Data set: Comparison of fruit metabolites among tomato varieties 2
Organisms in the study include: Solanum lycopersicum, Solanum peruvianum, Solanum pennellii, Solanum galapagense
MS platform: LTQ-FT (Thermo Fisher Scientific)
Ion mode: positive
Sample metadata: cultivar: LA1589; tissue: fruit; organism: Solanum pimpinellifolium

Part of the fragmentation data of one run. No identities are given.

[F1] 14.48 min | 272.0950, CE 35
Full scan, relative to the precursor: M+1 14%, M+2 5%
strong (>30%): 151.025
medium (5-30%): 107.089
weak (<5%): 133.083 122.097 121.132

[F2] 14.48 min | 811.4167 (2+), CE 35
strong (>30%): 737.493 736.766 680.180
medium (5-30%): 1222.519 1165.569 1164.542 1066.484 794.005 793.251 789.022 788.401 728.134 723.516 722.816 680.942 666.249
weak (<5%): 1166.557 1065.498

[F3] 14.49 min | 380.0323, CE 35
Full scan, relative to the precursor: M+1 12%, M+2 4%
strong (>30%): 311.962

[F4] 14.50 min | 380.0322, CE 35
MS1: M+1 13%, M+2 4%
strong (>30%): 311.875

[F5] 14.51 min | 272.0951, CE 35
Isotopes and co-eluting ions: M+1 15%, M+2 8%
strong (>30%): 151.034
medium (5-30%): 107.070
weak (<5%): 133.156 122.072 121.035

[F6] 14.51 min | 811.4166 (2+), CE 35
strong (>30%): 737.491 736.781 680.259
medium (5-30%): 1222.556 1166.522 1165.503 1164.653 1066.520 793.699 788.498 722.952 680.989 666.455
weak (<5%): 1065.543 995.375 994.377 801.867 728.405

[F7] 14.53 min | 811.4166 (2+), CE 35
strong (>30%): 737.017 680.518
medium (5-30%): 1222.494 1166.607 1165.570 1164.603 1066.467 794.081 788.483 736.346 728.019 722.726 679.897 666.354
weak (<5%): 1223.484 1065.421 793.329 681.509

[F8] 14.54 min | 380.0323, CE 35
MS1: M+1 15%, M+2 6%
strong (>30%): 311.929

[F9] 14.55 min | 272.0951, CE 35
strong (>30%): 151.135
medium (5-30%): 254.278 116.157 107.123
weak (<5%): 263.107 244.058 227.238 226.051 182.227 170.048 122.069 121.162

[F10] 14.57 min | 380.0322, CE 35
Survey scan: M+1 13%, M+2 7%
strong (>30%): 311.922

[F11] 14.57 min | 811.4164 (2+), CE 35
strong (>30%): 737.479 736.768 680.242
medium (5-30%): 1222.529 1165.547 1164.504 1066.560 1065.577 793.658 789.035 788.311 723.055 680.963 666.185
weak (<5%): 1221.659 1166.595 995.463 727.706

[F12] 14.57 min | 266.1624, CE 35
strong (>30%): 222.116
medium (5-30%): 257.781 223.195 184.133 123.146
weak (<5%): 239.196

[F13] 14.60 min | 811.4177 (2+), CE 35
strong (>30%): 737.485 736.786 680.237
medium (5-30%): 1222.544 1166.498 1165.533 1164.479 1066.455 793.607 788.467 728.159 723.083 681.025 666.576 665.899
weak (<5%): 1065.444 802.050 794.429

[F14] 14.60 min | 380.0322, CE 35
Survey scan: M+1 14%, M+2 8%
strong (>30%): 311.914

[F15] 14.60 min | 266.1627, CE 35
strong (>30%): 222.157
medium (5-30%): 223.202 184.171 123.153
weak (<5%): 249.148 248.293 165.091

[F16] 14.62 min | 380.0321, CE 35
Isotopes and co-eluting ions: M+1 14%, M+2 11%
strong (>30%): 311.976

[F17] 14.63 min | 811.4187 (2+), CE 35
strong (>30%): 737.457 736.773 680.190
medium (5-30%): 1222.648 1166.585 1165.551 1164.559 1066.505 793.948 788.518 728.138 722.804 680.851 666.990 666.168
weak (<5%): 1221.906 1065.510 995.490

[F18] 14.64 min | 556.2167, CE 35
strong (>30%): 427.133 394.157 265.136
medium (5-30%): 538.207 248.008
weak (<5%): 481.231 375.122 319.086 162.120

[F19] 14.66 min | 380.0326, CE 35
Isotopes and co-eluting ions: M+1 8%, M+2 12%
strong (>30%): 312.002

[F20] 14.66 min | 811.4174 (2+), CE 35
strong (>30%): 737.500 736.779 680.401
medium (5-30%): 1222.499 1166.507 1165.525 1164.484 1066.468 1065.430 793.650 788.416 728.053 722.853 666.895 666.200
weak (<5%): 802.114 723.551 681.409

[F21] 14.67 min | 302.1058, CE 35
strong (>30%): 181.170
medium (5-30%): 292.934 285.281 284.245
weak (<5%): 293.766 274.014 258.242 256.191 237.897 186.967 171.079 170.126

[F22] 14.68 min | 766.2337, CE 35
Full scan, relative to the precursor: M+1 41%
strong (>30%): 556.142 518.022 308.139
medium (5-30%): 637.024 538.136 427.135
weak (<5%): 748.023 691.204 680.187 604.349 534.163 502.085 388.693 360.063 233.132

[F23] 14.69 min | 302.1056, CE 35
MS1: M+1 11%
strong (>30%): 181.200
medium (5-30%): 284.240
weak (<5%): 285.109 272.318 270.057 256.033 187.148 156.139

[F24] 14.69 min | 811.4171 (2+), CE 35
strong (>30%): 736.931 680.292
medium (5-30%): 1222.524 1166.418 1165.475 1164.470 1066.460 793.585 789.048 788.319 737.958 728.010 722.869 681.040 666.210
weak (<5%): 1065.511 995.456 723.544

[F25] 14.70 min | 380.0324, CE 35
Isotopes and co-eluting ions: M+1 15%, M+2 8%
strong (>30%): 311.949

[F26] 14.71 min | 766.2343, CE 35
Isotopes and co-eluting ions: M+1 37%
strong (>30%): 556.084 517.931 308.086
medium (5-30%): 637.149 538.126 427.094
weak (<5%): 680.036 533.911 502.165 233.056

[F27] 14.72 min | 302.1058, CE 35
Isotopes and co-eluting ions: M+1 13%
strong (>30%): 181.116
medium (5-30%): 285.075 284.081 256.156
weak (<5%): 270.043 260.004 212.054 199.149 196.983 181.877 156.064 110.102 102.087

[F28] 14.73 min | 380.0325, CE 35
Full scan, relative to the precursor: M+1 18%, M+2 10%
strong (>30%): 311.963

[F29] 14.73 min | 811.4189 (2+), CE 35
strong (>30%): 737.459 736.778 680.561
medium (5-30%): 1222.485 1166.532 1165.579 1164.669 1066.408 802.051 793.716 788.479 728.342 723.468 722.835 679.952 666.581
weak (<5%): 995.528 665.763

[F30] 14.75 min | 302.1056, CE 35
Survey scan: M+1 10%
strong (>30%): 181.090

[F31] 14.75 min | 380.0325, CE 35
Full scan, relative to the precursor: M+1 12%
strong (>30%): 311.936

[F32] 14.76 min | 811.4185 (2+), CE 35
strong (>30%): 737.500 736.757 680.279
medium (5-30%): 1222.562 1166.529 1165.502 1164.492 1066.470 793.718 788.528 723.039 681.074 666.688 665.918
weak (<5%): 1221.565 1065.493 995.378 728.414

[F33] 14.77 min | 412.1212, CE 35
strong (>30%): 364.085 346.076 308.093 235.122
medium (5-30%): 344.029 282.999 217.125 179.133
weak (<5%): 337.123 205.072

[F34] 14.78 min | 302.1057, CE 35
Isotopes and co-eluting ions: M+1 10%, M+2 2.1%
strong (>30%): 181.123
medium (5-30%): 284.146
weak (<5%): 293.057 102.065

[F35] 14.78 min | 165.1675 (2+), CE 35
strong (>30%): 156.700
weak (<5%): 203.334 184.235 146.215

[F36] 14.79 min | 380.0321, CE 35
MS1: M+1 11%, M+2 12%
strong (>30%): 311.920

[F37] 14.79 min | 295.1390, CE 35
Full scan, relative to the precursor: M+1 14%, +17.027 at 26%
strong (>30%): 277.149 250.090 249.013
medium (5-30%): 286.873 286.231 280.749 278.205 266.986 265.032 251.178 219.875 195.051 166.135 120.161
weak (<5%): 259.138 252.981 217.112 134.131

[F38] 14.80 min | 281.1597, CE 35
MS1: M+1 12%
strong (>30%): 262.974 235.056 136.073
medium (5-30%): 272.274 265.115 264.162 245.981 245.080 240.020 239.050 237.106 221.043 202.964 182.171 165.103 119.131
weak (<5%): 221.917 199.907

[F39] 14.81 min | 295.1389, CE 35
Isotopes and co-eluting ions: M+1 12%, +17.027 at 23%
strong (>30%): 286.357 277.133 250.164 249.135
medium (5-30%): 278.010 263.163 259.126 252.926 251.142 239.028 237.221 208.042 177.120 133.165
weak (<5%): 241.865 223.045 149.133 121.021

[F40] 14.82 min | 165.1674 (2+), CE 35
strong (>30%): 156.675
weak (<5%): 184.248 146.220

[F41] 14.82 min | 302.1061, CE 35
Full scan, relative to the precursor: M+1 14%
strong (>30%): 292.906 285.159 283.830 278.696 123.157
medium (5-30%): 274.229 266.024 263.202 258.220 256.191 254.126 237.903 237.018 220.748 215.172 212.095 180.063 146.075

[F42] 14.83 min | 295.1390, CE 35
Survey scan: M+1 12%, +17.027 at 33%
strong (>30%): 277.225 250.171 249.122
medium (5-30%): 286.246 278.254 267.122 258.905 236.965 233.097 224.222 223.280 205.986 197.074 183.206 182.158 129.902
weak (<5%): 177.036 160.050

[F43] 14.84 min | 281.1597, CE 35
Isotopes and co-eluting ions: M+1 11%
strong (>30%): 265.223 264.126 263.173 245.053 235.142 182.221 136.080
medium (5-30%): 272.857 271.939 253.064 249.141 245.965 237.048 223.230 213.243 137.172 118.990 98.110

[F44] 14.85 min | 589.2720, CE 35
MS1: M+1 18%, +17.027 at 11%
strong (>30%): 571.171 427.085 426.177 409.289 408.046
medium (5-30%): 570.126 556.595 553.076 472.156 430.030 397.166 391.292 373.143 277.040 267.015 250.160 232.221 230.911

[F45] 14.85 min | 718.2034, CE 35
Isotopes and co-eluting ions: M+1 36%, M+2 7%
strong (>30%): 555.861 435.007 273.118
medium (5-30%): 596.866 417.077 284.105
weak (<5%): 398.995 339.203 315.082 297.239

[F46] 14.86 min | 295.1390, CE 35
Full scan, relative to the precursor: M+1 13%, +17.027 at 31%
strong (>30%): 277.184 250.135 249.132
medium (5-30%): 285.944 285.155 278.133 267.074 259.221 254.194 251.132 233.152 224.094 217.031 208.234 193.034 163.101 120.121 97.038

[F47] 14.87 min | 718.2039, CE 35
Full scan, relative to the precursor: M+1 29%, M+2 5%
strong (>30%): 555.860 435.046 273.102
medium (5-30%): 596.861 417.171 284.068
weak (<5%): 399.157 339.210 315.121

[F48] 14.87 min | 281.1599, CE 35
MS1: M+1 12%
strong (>30%): 272.174 264.199 263.095 200.069 136.070
medium (5-30%): 265.025 253.010 245.177 244.225 236.187 235.171 217.115 211.083 167.024 163.212 152.102 119.089 86.082

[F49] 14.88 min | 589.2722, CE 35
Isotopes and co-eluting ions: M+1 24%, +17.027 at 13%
strong (>30%): 571.307 427.235 426.430 409.205
medium (5-30%): 568.761 545.685 514.322 497.906 487.840 487.100 448.925 408.131 399.371 391.304 373.335 372.172 268.087 233.058

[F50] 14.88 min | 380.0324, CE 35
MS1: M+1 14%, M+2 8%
strong (>30%): 311.957

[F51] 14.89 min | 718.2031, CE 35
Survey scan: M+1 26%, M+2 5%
strong (>30%): 555.942 434.900 273.131
medium (5-30%): 596.904 417.130 284.117
weak (<5%): 399.081 315.169

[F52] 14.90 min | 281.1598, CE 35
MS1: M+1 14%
strong (>30%): 264.080 263.111 222.807
medium (5-30%): 272.187 266.106 254.053 253.071 248.811 246.166 245.161 235.114 232.176 219.254 202.123 144.992 136.115 133.140 101.059

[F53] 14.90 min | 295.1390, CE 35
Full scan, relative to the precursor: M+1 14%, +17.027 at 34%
strong (>30%): 250.072 249.028
medium (5-30%): 286.270 277.786 277.007 267.293 264.900 259.152 255.283 251.096 237.950 237.171 224.098
weak (<5%): 281.721 279.790 243.743 160.864 130.097

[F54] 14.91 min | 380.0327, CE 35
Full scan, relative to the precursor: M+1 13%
strong (>30%): 311.972

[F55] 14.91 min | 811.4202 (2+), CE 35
strong (>30%): 736.681 680.171
medium (5-30%): 1222.536 1166.470 1165.486 1164.492 1066.542 1065.420 794.094 793.265 789.012 788.287 737.456 727.685 723.058 680.964 666.144
weak (<5%): 1221.484

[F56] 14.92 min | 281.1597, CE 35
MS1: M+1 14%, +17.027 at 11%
strong (>30%): 272.076 265.170 263.254 254.048 245.051 240.086 234.970 222.855
medium (5-30%): 266.258 253.289 239.091 222.117 211.223 194.867 189.071 177.000 160.043 89.009

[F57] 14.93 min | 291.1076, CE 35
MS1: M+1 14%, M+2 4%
strong (>30%): 129.088
medium (5-30%): 272.210
weak (<5%): 273.291 254.204 228.236

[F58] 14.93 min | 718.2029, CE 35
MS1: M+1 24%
strong (>30%): 555.882 434.927 273.077
medium (5-30%): 597.041 417.160 284.144
weak (<5%): 399.129 339.207 315.138 297.144

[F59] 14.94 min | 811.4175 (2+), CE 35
strong (>30%): 736.927 680.257
medium (5-30%): 1222.506 1166.545 1165.544 1164.566 1066.477 793.692 788.488 728.100 722.844 681.029 666.244
weak (<5%): 1221.464 1065.530 995.538 737.976 666.980

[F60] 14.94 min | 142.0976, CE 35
strong (>30%): 97.988
medium (5-30%): 125.141 114.105 107.106 80.980
